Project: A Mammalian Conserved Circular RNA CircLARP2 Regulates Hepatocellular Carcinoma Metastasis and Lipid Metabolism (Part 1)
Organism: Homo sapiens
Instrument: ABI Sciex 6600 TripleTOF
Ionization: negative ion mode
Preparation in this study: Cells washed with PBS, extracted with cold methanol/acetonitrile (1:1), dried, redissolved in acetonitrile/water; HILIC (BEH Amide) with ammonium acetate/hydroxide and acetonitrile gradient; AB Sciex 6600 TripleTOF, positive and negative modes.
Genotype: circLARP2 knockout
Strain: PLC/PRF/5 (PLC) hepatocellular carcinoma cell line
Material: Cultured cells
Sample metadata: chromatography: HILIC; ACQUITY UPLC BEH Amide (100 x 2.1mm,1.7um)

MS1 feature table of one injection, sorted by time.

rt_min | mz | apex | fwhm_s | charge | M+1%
5.25 | 1152.397 | 4.0e3 | 5 | 3 | 121
5.25 | 1179.710 | 3.3e3 | 8 | 1 | 37
5.25 | 921.544 | 3.0e3 | 8 | - | -
5.25 | 1096.536 | 2.9e3 | 10 | - | -
5.25 | 187.020 | 2.9e3 | 7 | - | -
5.25 | 761.042 | 2.4e3 | 2 | - | -
5.25 | 783.036 | 2.0e3 | 6 | 1 | 55
5.25 | 515.041 | 1.9e3 | 3 | - | -
5.25 | 958.006 | 1.8e3 | 7 | - | -
5.25 | 390.644 | 1.7e3 | 9 | - | -
5.25 | 568.012 | 1.6e3 | 3 | - | -
5.25 | 1111.038 | 1.3e3 | 7 | - | -
5.26 | 876.298 | 3.9e3 | 5 | - | -
5.26 | 1039.756 | 3.6e3 | 10 | - | -
5.26 | 1014.527 | 3.1e3 | 5 | - | -
5.26 | 1180.391 | 2.4e3 | 8 | - | -
5.26 | 512.073 | 2.2e3 | 4 | - | -
5.26 | 809.040 | 2.0e3 | 6 | - | -
5.26 | 719.335 | 2.0e3 | 5 | - | -
5.26 | 1014.565 | 2.0e3 | 8 | - | -
5.26 | 428.016 | 1.6e3 | 6 | - | -
5.26 | 1090.965 | 1.6e3 | 5 | - | -
5.26 | 433.025 | 1.6e3 | 10 | - | -
5.26 | 308.351 | 1.6e3 | 5 | - | -
5.26 | 455.009 | 1.6e3 | 5 | - | -
5.26 | 637.224 | 1.6e3 | 8 | - | -
5.26 | 1039.797 | 1.2e3 | 6 | - | -
5.26 | 63.957 | 1.2e3 | 4 | - | -
5.26 | 690.086 | 1.2e3 | 17 | - | -
5.26 | 1071.059 | 1.2e3 | 5 | - | -
5.26 | 597.028 | 1.2e3 | 6 | - | -
5.26 | 63.942 | 1.2e3 | 10 | - | -
5.26 | 631.057 | 7.3e3 | 8 | - | -
5.26 | 676.077 | 4.0e3 | 5 | - | -
5.26 | 1178.045 | 3.9e3 | 10 | 1 | 71
5.26 | 1152.740 | 3.7e3 | 5 | - | -
5.26 | 809.021 | 3.5e3 | 9 | - | -
5.26 | 1151.035 | 3.2e3 | 19 | - | -
5.26 | 1003.576 | 3.0e3 | 5 | - | -
5.26 | 1070.379 | 2.2e3 | 5 | - | -
5.26 | 63.843 | 1.7e3 | 6 | - | -
5.26 | 758.080 | 1.7e3 | 5 | - | -
5.26 | 933.041 | 1.6e3 | 8 | - | -
5.26 | 947.048 | 1.3e3 | 15 | - | -
5.26 | 850.526 | 1.2e3 | 13 | 2 | 74
5.27 | 554.043 | 8.1e3 | 9 | - | -
5.27 | 800.052 | 6.9e3 | 8 | - | -
5.27 | 1137.030 | 6.0e3 | 11 | - | -
5.27 | 308.029 | 4.1e3 | 8 | - | -
5.27 | 187.024 | 2.8e3 | 7 | - | -
5.27 | 620.026 | 1.5e3 | 7 | - | -
5.27 | 922.065 | 1.5e3 | 7 | - | -
5.27 | 538.015 | 1.5e3 | 9 | - | -
5.27 | 1004.075 | 1.2e3 | 5 | - | -
5.27 | 709.006 | 1.1e3 | 8 | - | -
5.27 | 385.867 | 1.1e3 | 3 | - | -
5.29 | 1167.061 | 1.0e4 | 3 | - | -
5.29 | 1055.023 | 4.1e3 | 6 | - | -
5.29 | 1137.530 | 3.1e3 | 4 | - | -
5.29 | 346.014 | 2.6e3 | 5 | - | -
5.29 | 390.654 | 2.6e3 | 5 | - | -
5.29 | 1126.556 | 2.6e3 | 11 | - | -
5.29 | 362.979 | 2.5e3 | 4 | - | -
5.29 | 473.032 | 2.3e3 | 5 | - | -
5.29 | 713.812 | 1.9e3 | 5 | - | -
5.29 | 865.021 | 1.6e3 | 4 | - | -
5.29 | 978.023 | 1.5e3 | 4 | - | -
5.29 | 555.083 | 1.3e3 | 8 | - | -
5.29 | 729.036 | 1.2e3 | 9 | - | -
5.29 | 280.974 | 1.2e3 | 6 | - | -
5.29 | 1121.491 | 1.2e3 | 5 | - | -
5.29 | 1097.037 | 1.2e3 | 6 | - | -
5.30 | 366.055 | 1.3e3 | 6 | - | -
5.30 | 969.040 | 1.2e3 | 3 | - | -
5.31 | 385.818 | 9.8e3 | 4 | - | -
5.31 | 973.525 | 3.0e3 | 6 | - | -
5.31 | 1019.001 | 2.0e3 | 14 | - | -
5.31 | 1039.781 | 1.9e3 | 3 | - | -
5.31 | 568.021 | 1.3e3 | 8 | - | -
5.31 | 348.064 | 1.2e3 | 10 | - | -
5.31 | 784.007 | 1.2e3 | 5 | - | -
5.31 | 1029.028 | 1.2e3 | 8 | - | -
5.32 | 1128.062 | 4.0e3 | 9 | - | -
5.32 | 537.019 | 3.3e3 | 4 | - | -
5.32 | 838.042 | 2.8e3 | 4 | - | -
5.32 | 694.064 | 2.4e3 | 4 | - | -
5.32 | 891.522 | 2.4e3 | 6 | - | -
5.32 | 444.087 | 2.0e3 | 11 | - | -
5.32 | 1059.001 | 1.9e3 | 5 | - | -
5.32 | 896.030 | 1.2e3 | 10 | - | -
5.32 | 1070.027 | 1.2e3 | 4 | - | -
5.32 | 305.866 | 1.2e3 | 4 | - | -
5.32 | 568.000 | 1.2e3 | 8 | - | -
5.32 | 528.981 | 1.2e3 | 5 | - | -
5.32 | 196.057 | 1.2e3 | 5 | - | -
5.33 | 731.016 | 8.7e3 | 7 | 1 | 33
5.33 | 1003.069 | 6.6e3 | 3 | - | -
5.33 | 1137.047 | 5.8e3 | 4 | - | -
5.33 | 783.028 | 2.2e3 | 24 | - | -
5.33 | 1026.000 | 2.2e3 | 8 | - | -
5.33 | 455.020 | 2.0e3 | 8 | - | -
5.33 | 381.006 | 1.9e3 | 4 | - | -
5.33 | 576.998 | 1.3e3 | 9 | - | -
5.33 | 374.009 | 1.2e3 | 5 | - | -
5.33 | 180.068 | 1.2e3 | 4 | - | -
5.33 | 1138.005 | 1.2e3 | 4 | - | -
5.34 | 1150.030 | 6.1e3 | 12 | - | -
5.34 | 1055.044 | 3.8e3 | 4 | - | -
5.34 | 181.007 | 2.8e3 | 6 | - | -
5.34 | 651.007 | 2.4e3 | 4 | - | -
5.34 | 1046.065 | 2.4e3 | 5 | 1 | 57
5.34 | 555.041 | 2.0e3 | 4 | - | -
5.34 | 1026.021 | 2.0e3 | 10 | - | -
5.34 | 318.999 | 1.4e3 | 6 | - | -
5.34 | 947.021 | 1.3e3 | 11 | 1 | 91
5.34 | 974.036 | 1.1e3 | 10 | - | -
5.35 | 636.041 | 6.2e3 | 6 | - | -
5.35 | 291.007 | 4.3e3 | 9 | - | -
5.35 | 1172.995 | 3.7e3 | 4 | - | -
5.35 | 1150.990 | 2.5e3 | 8 | - | -
5.35 | 386.815 | 2.3e3 | 5 | - | -
5.35 | 936.997 | 2.0e3 | 16 | - | -
5.35 | 1100.991 | 1.9e3 | 10 | 1 | 51
5.35 | 688.074 | 1.5e3 | 8 | - | -
5.35 | 1152.033 | 1.2e3 | 6 | - | -
5.35 | 958.979 | 1.2e3 | 4 | - | -
5.35 | 308.370 | 1.2e3 | 6 | - | -
5.35 | 1190.007 | 1.1e3 | 10 | - | -
5.36 | 718.036 | 5.6e3 | 5 | - | -
5.36 | 1059.023 | 3.1e3 | 6 | - | -
5.36 | 504.992 | 3.0e3 | 4 | - | -
5.36 | 1137.004 | 2.5e3 | 3 | - | -
5.36 | 709.021 | 2.0e3 | 6 | - | -
5.36 | 896.004 | 1.8e3 | 6 | - | -
5.36 | 814.019 | 1.7e3 | 10 | - | -
5.36 | 690.967 | 1.6e3 | 5 | - | -
5.36 | 501.075 | 1.4e3 | 3 | - | -
5.36 | 809.028 | 1.4e3 | 7 | - | -
5.36 | 1040.985 | 1.2e3 | 11 | - | -
5.36 | 873.028 | 1.1e3 | 3 | - | -
5.36 | 1102.011 | 1.1e3 | 6 | - | -
5.36 | 592.046 | 1.1e3 | 6 | - | -
5.37 | 740.007 | 9.9e3 | 18 | 1 | 32
5.37 | 1068.026 | 9.6e3 | 14 | 1 | 35
5.37 | 823.006 | 4.2e3 | 13 | - | -
5.37 | 1056.039 | 1.7e3 | 16 | - | -
5.37 | 900.038 | 1.6e3 | 3 | - | -
5.37 | 815.018 | 1.6e3 | 13 | - | -
5.37 | 1183.001 | 1.4e3 | 21 | - | -
5.37 | 1003.028 | 1.1e3 | 6 | - | -
5.37 | 709.035 | 1.1e3 | 8 | - | -
5.37 | 978.989 | 1.1e3 | 4 | - | -
5.37 | 733.036 | 1.1e3 | 5 | - | -
5.38 | 895.012 | 4.4e3 | 4 | - | -
5.38 | 493.990 | 3.4e3 | 5 | - | -
5.38 | 736.033 | 2.6e3 | 3 | 1 | 40
5.38 | 326.017 | 2.6e3 | 4 | - | -
5.38 | 490.019 | 2.4e3 | 3 | - | -
5.38 | 526.981 | 2.0e3 | 6 | - | -
5.38 | 572.025 | 2.0e3 | 3 | - | -
5.38 | 900.019 | 1.7e3 | 5 | - | -
5.38 | 1167.009 | 1.7e3 | 6 | - | -
5.38 | 171.025 | 1.6e3 | 5 | - | -
5.38 | 308.352 | 1.4e3 | 6 | - | -
5.38 | 1054.999 | 1.3e3 | 5 | - | -
5.38 | 713.804 | 1.2e3 | 3 | - | -
5.38 | 987.994 | 1.2e3 | 3 | - | -
5.38 | 1018.964 | 1.1e3 | 3 | - | -
5.38 | 620.016 | 1.1e3 | 3 | - | -
5.39 | 485.001 | 6.5e3 | 12 | 1 | 28
5.39 | 813.024 | 5.7e3 | 8 | - | -
5.39 | 591.029 | 4.5e3 | 8 | - | -
5.39 | 217.035 | 3.7e3 | 11 | - | -
5.39 | 408.021 | 3.3e3 | 4 | - | -
5.39 | 411.991 | 2.8e3 | 6 | - | -
5.39 | 184.056 | 1.7e3 | 5 | - | -
5.39 | 982.047 | 1.4e3 | 3 | - | -
5.39 | 647.015 | 1.1e3 | 10 | - | -
5.40 | 731.010 | 9.5e3 | 12 | - | -
5.40 | 135.032 | 4.8e3 | 9 | - | -
5.40 | 575.996 | 4.2e3 | 15 | 1 | 53
5.40 | 448.063 | 4.0e3 | 6 | - | -
5.40 | 537.016 | 3.1e3 | 4 | - | -
5.40 | 1108.016 | 2.6e3 | 3 | - | -
5.40 | 1141.030 | 2.0e3 | 14 | - | -
5.41 | 346.015 | 2.9e3 | 9 | - | -
5.41 | 455.008 | 2.7e3 | 9 | - | -
5.41 | 862.001 | 2.5e3 | 7 | - | -
5.41 | 780.012 | 2.0e3 | 9 | - | -
5.41 | 691.012 | 1.2e3 | 9 | - | -
5.42 | 987.022 | 3.3e3 | 5 | - | -
5.42 | 530.057 | 3.1e3 | 12 | - | -
5.42 | 619.011 | 3.1e3 | 5 | - | -
5.42 | 512.067 | 2.1e3 | 6 | - | -
5.42 | 362.985 | 2.0e3 | 5 | - | -
5.42 | 702.029 | 1.9e3 | 5 | - | -
5.42 | 154.997 | 1.8e3 | 8 | - | -
5.42 | 141.586 | 1.5e3 | 6 | - | -
5.42 | 1164.976 | 1.5e3 | 6 | - | -
5.42 | 1182.970 | 1.3e3 | 3 | - | -
